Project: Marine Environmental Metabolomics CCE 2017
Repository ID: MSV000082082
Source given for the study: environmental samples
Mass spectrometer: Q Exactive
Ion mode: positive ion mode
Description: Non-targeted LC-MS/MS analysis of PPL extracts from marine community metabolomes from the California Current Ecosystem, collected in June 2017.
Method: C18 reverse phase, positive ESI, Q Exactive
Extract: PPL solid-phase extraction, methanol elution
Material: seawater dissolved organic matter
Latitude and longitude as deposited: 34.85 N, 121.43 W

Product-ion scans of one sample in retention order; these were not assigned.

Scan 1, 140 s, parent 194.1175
over 60% | 194.117
25 to 60% | 135.044
5 to 25% | 176.107
up to 5% | 80.050, 107.049, 124.050, 148.112, 162.091, 166.086, 176.071

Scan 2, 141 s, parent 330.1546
over 60% | 248.128, 266.139, 312.143
25 to 60% | 119.086, 148.061, 202.123, 220.134, 294.133, 330.155
5 to 25% | 130.050

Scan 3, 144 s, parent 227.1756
over 60% | 227.176
5 to 25% | 96.081, 114.091, 209.165
up to 5% | 79.054, 97.065, 113.107, 115.076, 167.070

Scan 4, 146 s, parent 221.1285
over 60% | 221.129
5 to 25% | 203.118
up to 5% | 147.081, 161.096, 163.087, 164.095, 175.074, 175.124, 177.102, 193.134

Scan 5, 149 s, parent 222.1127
over 60% | 204.102, 222.113
25 to 60% | 176.107
5 to 25% | 147.068
up to 5% | 135.044, 148.076, 161.084, 178.122, 194.117, 204.062

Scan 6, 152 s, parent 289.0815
over 60% | 271.071, 289.083
5 to 25% | 155.118, 184.076, 188.071, 227.082
up to 5% | 137.108, 181.098, 243.112, 271.104

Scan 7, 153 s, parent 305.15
over 60% | 305.151
25 to 60% | 259.144
5 to 25% | 207.138, 287.102, 287.138
up to 5% | 123.080, 151.076, 189.127, 230.105, 261.123

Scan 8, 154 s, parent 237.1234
over 60% | 237.124
25 to 60% | 120.081, 166.087, 219.114
5 to 25% | 136.062, 191.119, 205.097, 219.081, 219.148, 220.097

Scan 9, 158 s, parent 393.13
over 60% | 329.111, 375.118
25 to 60% | 311.101, 347.121, 357.105, 393.125
5 to 25% | 231.077, 317.114, 327.098, 375.156

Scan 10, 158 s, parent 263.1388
over 60% | 263.140
25 to 60% | 245.129
5 to 25% | 217.135, 231.113, 245.092
up to 5% | 87.044, 176.107, 219.149, 227.083, 227.119

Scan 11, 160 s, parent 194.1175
over 60% | 194.118
25 to 60% | 135.044
5 to 25% | 86.097
up to 5% | 84.081, 136.076, 144.102, 148.075, 162.091, 176.070, 176.107

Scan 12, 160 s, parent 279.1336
over 60% | 279.135
5 to 25% | 163.087, 217.134, 261.124
up to 5% | 233.132, 235.145, 243.113, 247.109, 261.087, 262.108

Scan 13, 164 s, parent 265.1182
over 60% | 247.108, 265.119
25 to 60% | 229.098
5 to 25% | 219.117, 221.129, 247.145, 248.092
up to 5% | 188.092, 203.119, 234.077

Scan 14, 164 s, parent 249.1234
over 60% | 231.113, 249.123
5 to 25% | 203.119, 216.090
up to 5% | 161.080, 188.094, 232.097

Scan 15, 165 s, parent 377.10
over 60% | 271.071, 299.066
5 to 25% | 243.077, 245.092, 281.056, 313.112, 331.125, 359.081, 359.122, 359.161

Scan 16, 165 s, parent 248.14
over 60% | 160.076
25 to 60% | 159.092, 177.103, 248.139
5 to 25% | 201.103, 219.113, 230.129
up to 5% | 202.050, 231.113

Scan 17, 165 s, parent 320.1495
over 60% | 320.150
25 to 60% | 230.154
5 to 25% | 202.123, 258.149, 276.160
up to 5% | 202.159, 240.139, 246.149, 302.110, 302.148

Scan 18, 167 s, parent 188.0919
over 60% | 128.071, 146.081
25 to 60% | 114.055, 156.066
5 to 25% | 86.060, 96.045, 142.050, 142.087, 188.092
up to 5% | 82.029

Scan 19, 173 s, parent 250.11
over 60% | 232.117
5 to 25% | 204.102, 204.122, 217.093, 250.107
up to 5% | 189.098

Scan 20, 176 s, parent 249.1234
over 60% | 231.113, 249.124
5 to 25% | 203.120, 216.090
up to 5% | 188.094, 204.102, 231.146, 232.096

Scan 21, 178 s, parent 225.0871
over 60% | 207.077, 225.087
5 to 25% | 133.076, 161.071, 163.033, 179.082, 181.076
up to 5% | 147.055, 180.089, 189.066

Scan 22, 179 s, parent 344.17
over 60% | 162.076, 326.160
25 to 60% | 116.071, 119.086, 130.050, 147.080, 202.123, 280.154, 308.113
5 to 25% | 262.144

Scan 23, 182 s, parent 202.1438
over 60% | 121.101, 202.144
25 to 60% | 81.070, 93.070, 123.117, 148.112, 149.096, 166.123, 167.107, 184.133

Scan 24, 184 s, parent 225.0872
over 60% | 225.087
25 to 60% | 207.077
5 to 25% | 161.071, 179.082
up to 5% | 133.076, 147.055, 164.071, 180.089, 189.066, 207.114

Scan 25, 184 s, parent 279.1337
over 60% | 279.134
25 to 60% | 261.123
5 to 25% | 147.092, 173.096, 233.128, 234.112, 247.109, 261.087, 261.160, 262.107

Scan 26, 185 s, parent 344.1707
over 60% | 326.160
25 to 60% | 202.123, 262.144, 280.154, 344.171
5 to 25% | 214.107, 220.134, 248.128, 266.139, 308.149

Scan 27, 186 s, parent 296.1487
over 60% | 296.149
25 to 60% | 250.144
5 to 25% | 149.096, 165.091, 191.107, 192.102, 208.133, 238.108
up to 5% | 132.081, 160.076

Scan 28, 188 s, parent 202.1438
over 60% | 121.101, 202.144
25 to 60% | 81.070, 93.070, 123.117, 148.112, 149.096, 166.123, 167.107, 184.133

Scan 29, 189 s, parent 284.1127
over 60% | 266.102
25 to 60% | 284.113
5 to 25% | 107.086, 151.076, 192.102, 220.097, 238.108, 248.090, 266.144, 266.178

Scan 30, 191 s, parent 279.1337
over 60% | 147.092
25 to 60% | 279.134
5 to 25% | 203.118, 247.108, 261.123
up to 5% | 233.128, 234.112, 262.107
